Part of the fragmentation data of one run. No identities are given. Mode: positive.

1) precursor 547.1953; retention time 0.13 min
{"mz_array": [337.1046, 338.1085, 233.0786, 339.1117, 234.0811],
 "intensity_array": [100, 22, 16, 3, 2]}

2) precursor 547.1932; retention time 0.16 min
{"mz_array": [337.1047, 338.1075, 233.0789, 339.1101],
 "intensity_array": [100, 20, 14, 3]}

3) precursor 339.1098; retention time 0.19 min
{"mz_array": [337.1038, 105.0328, 163.0762, 339.1107, 169.0201, 167.0218],
 "intensity_array": [100, 42, 30, 7, 5, 5]}

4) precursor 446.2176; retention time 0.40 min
{"mz_array": [132.1019, 86.0968, 149.0593, 133.1054, 317.1181, 105.0330, 87.0998, 150.0636, 121.0644, 289.1214],
 "intensity_array": [100, 56, 11, 8, 3, 3, 2, 2, 2, 2]}

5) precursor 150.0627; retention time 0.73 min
{"mz_array": [105.0347, 95.0501, 77.0391, 110.0831, 109.0767, 106.0375, 103.0545, 123.0902, 120.0814, 121.0776],
 "intensity_array": [100, 22, 18, 9, 9, 5, 4, 2, 2, 2]}

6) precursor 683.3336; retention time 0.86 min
{"mz_array": [467.2494, 437.2391, 305.1856, 449.2383, 277.1902, 335.1973, 307.2014, 438.2422, 468.2518, 317.1852],
 "intensity_array": [100, 79, 38, 34, 34, 33, 30, 24, 22, 20]}

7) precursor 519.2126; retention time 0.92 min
{"mz_array": [188.0705, 205.0968, 189.0732, 146.0601, 230.1386, 277.1903, 212.1277, 206.0992, 467.2497, 437.2387],
 "intensity_array": [100, 26, 14, 13, 12, 6, 4, 4, 4, 4]}

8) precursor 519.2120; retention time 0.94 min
{"mz_array": [188.0703, 205.0970, 189.0733, 146.0602, 230.1382, 277.1913, 212.1277, 159.0918, 307.2002, 194.1166],
 "intensity_array": [100, 24, 14, 12, 11, 6, 6, 4, 4, 4]}

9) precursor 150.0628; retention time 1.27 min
{"mz_array": [105.0349, 95.0486, 77.0395, 106.0386, 96.0526, 150.0628, 78.0427, 109.0758],
 "intensity_array": [100, 20, 12, 8, 2, 2, 2, 2]}

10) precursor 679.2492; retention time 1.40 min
{"mz_array": [365.1353, 337.1036, 366.1382, 338.1081, 367.1422, 339.1107, 391.0871, 291.0867],
 "intensity_array": [100, 53, 22, 10, 3, 2, 2, 1]}

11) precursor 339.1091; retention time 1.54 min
{"mz_array": [337.1053, 105.0345, 163.0769, 110.0709, 156.0762, 139.0392, 121.0668, 123.0453, 179.0011, 220.0210],
 "intensity_array": [100, 41, 40, 13, 8, 7, 6, 6, 5, 5]}

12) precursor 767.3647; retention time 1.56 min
{"mz_array": [418.2295, 621.3088, 233.1489, 186.0868, 204.0867, 287.1330, 126.0550, 400.2205, 389.1671, 419.2303],
 "intensity_array": [100, 82, 72, 59, 57, 50, 38, 34, 29, 27]}

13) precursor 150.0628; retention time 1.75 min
{"mz_array": [105.0347, 95.0492, 77.0386, 106.0390, 105.0082, 109.0509, 96.0522],
 "intensity_array": [100, 27, 18, 7, 3, 3, 2]}

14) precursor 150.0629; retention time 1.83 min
{"mz_array": [105.0353, 95.0484, 77.0389, 106.0406, 97.0765, 96.0523, 110.0839, 123.0926, 137.1071],
 "intensity_array": [100, 32, 20, 8, 4, 3, 2, 2, 2]}

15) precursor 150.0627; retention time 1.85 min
{"mz_array": [105.0350, 77.0395, 95.0494, 106.0376, 97.0754, 137.1066, 109.0755, 109.0526, 123.0930, 96.0525],
 "intensity_array": [100, 30, 24, 6, 4, 3, 3, 3, 3, 2]}

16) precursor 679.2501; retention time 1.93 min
{"mz_array": [365.1356, 337.1036, 366.1372, 338.1079, 367.1418, 366.0679, 483.1530, 391.0889, 365.0236, 163.0736],
 "intensity_array": [100, 51, 26, 10, 3, 1, 1, 1, 1, 1]}

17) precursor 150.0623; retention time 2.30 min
{"mz_array": [105.0352, 77.0385, 95.0491, 106.0370, 108.0212],
 "intensity_array": [100, 36, 32, 9, 4]}

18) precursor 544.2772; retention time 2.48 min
{"mz_array": [337.1024, 213.1225, 219.0788, 332.1612, 338.1070, 233.0780, 214.1267, 268.1646, 191.0842, 116.0703],
 "intensity_array": [100, 77, 20, 18, 16, 16, 14, 13, 12, 10]}

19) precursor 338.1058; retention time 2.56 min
{"mz_array": [338.1078, 156.0761, 121.0634, 201.1060, 146.0836, 110.0703, 219.0882, 120.0792, 86.0958, 84.0807],
 "intensity_array": [100, 62, 40, 35, 34, 32, 32, 29, 29, 26]}

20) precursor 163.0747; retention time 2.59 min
{"mz_array": [110.0834, 123.0903, 151.1222, 109.0757, 124.0982, 150.1133, 149.1059, 105.0325, 137.1058, 95.0581],
 "intensity_array": [100, 55, 54, 54, 42, 25, 23, 22, 20, 18]}

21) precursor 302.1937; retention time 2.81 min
{"mz_array": [159.0911, 132.0802, 130.0648, 170.0593, 81.0693, 144.1008, 99.0809, 302.1943, 142.1228, 160.0937],
 "intensity_array": [100, 30, 16, 15, 14, 13, 12, 12, 11, 11]}

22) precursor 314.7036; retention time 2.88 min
{"mz_array": [149.0589, 105.0330, 129.1012, 150.0628, 84.0806, 230.1469, 70.0661, 270.1797, 106.0358, 141.1015],
 "intensity_array": [100, 41, 18, 9, 5, 4, 4, 3, 3, 3]}

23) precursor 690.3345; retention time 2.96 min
{"mz_array": [213.1221, 329.1149, 214.1255, 347.1234, 424.1873, 311.1046, 301.1215, 442.1969, 460.2072, 326.2039],
 "intensity_array": [100, 12, 11, 7, 7, 6, 5, 5, 4, 4]}

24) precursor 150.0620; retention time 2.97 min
{"mz_array": [105.0336, 95.0482, 77.0386, 106.0370, 96.0527, 150.0601, 142.9992],
 "intensity_array": [100, 26, 17, 8, 3, 2, 2]}

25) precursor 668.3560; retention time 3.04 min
{"mz_array": [422.2625, 277.1889, 452.2728, 305.1839, 307.1993, 196.1320, 423.2657, 434.2618, 335.1938, 278.1925],
 "intensity_array": [100, 66, 45, 36, 27, 26, 26, 23, 17, 13]}

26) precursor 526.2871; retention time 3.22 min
{"mz_array": [526.2876, 213.1215, 203.0831, 175.0889, 214.1250, 116.0697, 181.0469, 70.0656, 86.0956],
 "intensity_array": [100, 75, 8, 8, 8, 6, 4, 3, 3]}

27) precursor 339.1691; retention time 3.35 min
{"mz_array": [121.0639, 337.1888, 217.1316, 219.1106, 339.1709, 337.1021, 97.0749, 112.0386, 218.1353, 204.0887],
 "intensity_array": [100, 89, 78, 65, 38, 20, 17, 14, 11, 11]}

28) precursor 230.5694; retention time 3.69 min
{"mz_array": [105.0328, 149.0581, 215.0202, 197.0096, 178.9992, 160.9894, 106.0361, 95.0483, 150.0617, 77.0382],
 "intensity_array": [100, 57, 51, 38, 20, 11, 10, 9, 9, 6]}

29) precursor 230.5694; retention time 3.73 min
{"mz_array": [105.0328, 215.0202, 149.0582, 197.0098, 178.9998, 160.9893, 95.0483, 106.0359, 77.0384, 150.0610],
 "intensity_array": [100, 61, 54, 40, 23, 11, 10, 10, 7, 7]}

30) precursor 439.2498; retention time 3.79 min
{"mz_array": [233.0759, 437.2477, 133.0856, 301.0932, 231.0976, 149.0561, 89.0579, 121.0635, 229.1552, 105.0341],
 "intensity_array": [100, 16, 10, 7, 7, 7, 6, 4, 4, 4]}

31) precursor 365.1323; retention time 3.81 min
{"mz_array": [251.1230, 349.1944, 365.1349, 123.0800, 200.0724, 105.0325, 293.1361, 84.0793, 154.0841, 121.0636],
 "intensity_array": [100, 74, 65, 46, 42, 32, 29, 29, 27, 27]}

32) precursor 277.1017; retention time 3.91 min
{"mz_array": [277.1017, 232.1673, 119.0714, 214.1561, 120.0796, 130.0640, 233.1717, 103.0512, 105.0700, 91.0535],
 "intensity_array": [100, 85, 45, 36, 29, 16, 15, 11, 9, 9]}

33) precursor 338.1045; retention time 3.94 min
{"mz_array": [198.1826, 338.1042, 179.1146, 121.0627, 215.0215, 293.1819, 176.0681, 336.1999, 197.0096, 130.0627],
 "intensity_array": [100, 90, 88, 79, 73, 66, 56, 54, 53, 51]}

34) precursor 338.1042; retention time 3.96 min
{"mz_array": [215.0187, 338.1032, 130.0640, 121.0629, 293.1805, 105.0317, 198.1830, 336.2123, 197.0073, 110.0680],
 "intensity_array": [100, 96, 91, 90, 86, 84, 83, 61, 54, 51]}

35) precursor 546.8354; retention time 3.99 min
{"mz_array": [337.1008, 338.1035, 233.0763, 133.0844, 310.1544, 89.0586, 213.1210, 177.1099, 225.0678, 335.1788],
 "intensity_array": [100, 16, 13, 11, 11, 8, 6, 6, 3, 3]}

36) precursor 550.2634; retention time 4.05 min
{"mz_array": [213.1211, 337.1013, 225.0662, 338.1036, 214.1244, 326.2046, 233.0766, 211.1425, 226.0700, 116.0694],
 "intensity_array": [100, 75, 66, 24, 12, 12, 10, 9, 9, 9]}

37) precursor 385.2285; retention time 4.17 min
{"mz_array": [128.1053, 240.1570, 212.1610, 129.1098, 273.1789, 121.0617, 153.0891, 226.1433, 213.1700, 241.1528],
 "intensity_array": [100, 18, 13, 7, 5, 4, 4, 3, 3, 3]}

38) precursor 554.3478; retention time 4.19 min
{"mz_array": [296.1931, 324.1896, 554.3472, 130.0848, 297.1970, 167.1166, 437.2692, 268.1983, 252.2038, 200.1620],
 "intensity_array": [100, 42, 23, 20, 19, 12, 10, 9, 9, 9]}

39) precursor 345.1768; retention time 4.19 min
{"mz_array": [105.0322, 163.0731, 223.1418, 182.1156, 123.0889, 186.1095, 181.0468, 167.0815, 111.0905, 106.0354],
 "intensity_array": [100, 89, 80, 30, 28, 14, 13, 12, 11, 11]}

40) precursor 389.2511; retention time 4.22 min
{"mz_array": [389.2462, 217.0791, 353.2424, 387.2238, 128.0702, 235.0934, 174.0722, 197.1325, 131.0836, 387.2579],
 "intensity_array": [100, 14, 9, 5, 5, 5, 4, 4, 4, 3]}

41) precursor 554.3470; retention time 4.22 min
{"mz_array": [247.0826, 401.1793, 383.1680, 296.1927, 265.0926, 337.1031, 551.3129, 229.0726, 551.2156, 324.1843],
 "intensity_array": [100, 77, 53, 50, 49, 38, 28, 27, 23, 23]}

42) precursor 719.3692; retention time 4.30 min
{"mz_array": [204.0849, 126.0532, 138.0537, 205.0890, 168.0629, 186.0733, 127.0557, 480.2742, 84.0439, 144.0639],
 "intensity_array": [100, 37, 10, 9, 6, 5, 3, 3, 3, 2]}

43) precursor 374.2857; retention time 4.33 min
{"mz_array": [255.2068, 147.1153, 145.0987, 256.2106, 149.0588, 199.1451, 159.1148, 148.1095, 211.1656, 121.0997],
 "intensity_array": [100, 26, 18, 17, 14, 14, 12, 11, 11, 10]}

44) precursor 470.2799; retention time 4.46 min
{"mz_array": [261.1057, 233.0758, 470.2805, 212.1252, 239.0822, 214.1387, 194.1142, 262.1090, 325.2080, 297.2134],
 "intensity_array": [100, 45, 38, 31, 23, 23, 20, 16, 16, 13]}

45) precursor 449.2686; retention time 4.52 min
{"mz_array": [156.0750, 406.2993, 110.0696, 163.0731, 447.2878, 105.0317, 407.2983, 408.3157, 127.1097, 149.0563],
 "intensity_array": [100, 93, 80, 44, 13, 13, 12, 11, 8, 8]}

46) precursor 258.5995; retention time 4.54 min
{"mz_array": [105.0322, 215.0197, 163.0730, 197.0092, 178.9989, 106.0357, 160.9884, 95.0480, 164.0766, 216.0230],
 "intensity_array": [100, 39, 36, 27, 15, 9, 7, 6, 4, 3]}

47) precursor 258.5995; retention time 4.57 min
{"mz_array": [105.0323, 163.0729, 215.0196, 197.0093, 178.9992, 106.0345, 160.9891, 95.0487, 164.0773, 216.0229],
 "intensity_array": [100, 41, 35, 22, 14, 7, 6, 4, 4, 3]}

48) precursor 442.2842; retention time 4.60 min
{"mz_array": [184.1307, 185.1341, 442.2828, 278.2092, 105.0310, 163.0726, 297.1201, 95.0855, 215.0228, 84.0790],
 "intensity_array": [100, 11, 9, 5, 5, 4, 4, 4, 3, 3]}

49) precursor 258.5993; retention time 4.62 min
{"mz_array": [105.0320, 215.0193, 197.0093, 163.0731, 178.9992, 160.9889, 106.0351, 164.0764, 198.0131, 233.0296],
 "intensity_array": [100, 74, 49, 39, 29, 12, 10, 6, 5, 5]}

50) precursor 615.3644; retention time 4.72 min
{"mz_array": [385.3048, 386.3080, 367.2937, 403.3145, 349.2846, 253.1909, 129.0891, 404.3176, 255.2065, 241.1915],
 "intensity_array": [100, 30, 18, 18, 11, 8, 7, 5, 5, 5]}

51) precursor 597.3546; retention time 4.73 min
{"mz_array": [385.3047, 386.3071, 367.2941, 561.3337, 595.3365, 204.0834, 349.2820, 138.0530, 213.1606, 368.2968],
 "intensity_array": [100, 25, 23, 18, 15, 14, 12, 10, 10, 10]}

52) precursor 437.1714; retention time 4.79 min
{"mz_array": [435.1564, 235.1293, 377.1499, 175.1087, 435.2667, 435.2305, 437.1707, 291.1067, 317.1322, 246.1393],
 "intensity_array": [100, 28, 19, 14, 12, 12, 10, 6, 6, 5]}

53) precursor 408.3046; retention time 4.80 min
{"mz_array": [354.2738, 337.2477, 319.2380, 227.1402, 213.1612, 199.1454, 209.1286, 159.1151, 355.2756, 338.2500],
 "intensity_array": [100, 93, 46, 41, 38, 34, 26, 25, 23, 21]}

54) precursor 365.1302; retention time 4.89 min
{"mz_array": [278.2075, 365.1295, 348.2479, 363.2080, 250.2131, 166.1206, 179.1396, 215.0204, 296.2170, 279.2085],
 "intensity_array": [100, 58, 24, 23, 19, 17, 17, 16, 14, 12]}

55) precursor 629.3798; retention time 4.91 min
{"mz_array": [381.3096, 399.3203, 382.3130, 400.3232, 417.3308, 397.3033, 363.2997, 379.2936, 253.1913, 575.3521],
 "intensity_array": [100, 73, 31, 22, 21, 17, 13, 10, 9, 9]}

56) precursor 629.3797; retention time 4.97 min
{"mz_array": [381.3096, 399.3194, 382.3124, 141.0161, 363.2988, 400.3239, 417.3297, 575.3486, 557.3401, 253.1906],
 "intensity_array": [100, 38, 29, 12, 11, 11, 10, 9, 8, 4]}

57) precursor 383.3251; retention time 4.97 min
{"mz_array": [255.2068, 159.1144, 383.3219, 145.0993, 232.1141, 147.1138, 213.1606, 254.1987, 133.0973, 131.0841],
 "intensity_array": [100, 79, 50, 47, 40, 39, 36, 35, 30, 28]}

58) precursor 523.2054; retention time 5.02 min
{"mz_array": [523.2092, 463.1873, 521.3351, 403.1663, 464.1907, 201.1228, 283.1272, 343.1481, 255.2052, 117.0681],
 "intensity_array": [100, 78, 51, 31, 23, 21, 15, 14, 13, 12]}

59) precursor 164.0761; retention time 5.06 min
{"mz_array": [105.0329, 95.0481, 77.0374, 106.0404],
 "intensity_array": [100, 21, 10, 3]}

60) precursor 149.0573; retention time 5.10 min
{"mz_array": [105.0326, 95.0474, 77.0385, 149.0567, 106.0354, 99.0023],
 "intensity_array": [100, 26, 20, 11, 5, 3]}

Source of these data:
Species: Homo sapiens
Acquired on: maXis
Preparation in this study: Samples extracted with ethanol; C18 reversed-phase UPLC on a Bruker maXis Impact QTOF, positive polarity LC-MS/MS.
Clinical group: healthy late preterm infant
Method: C18 RP-UPLC maXis Impact positive mode
Material: feces
Repository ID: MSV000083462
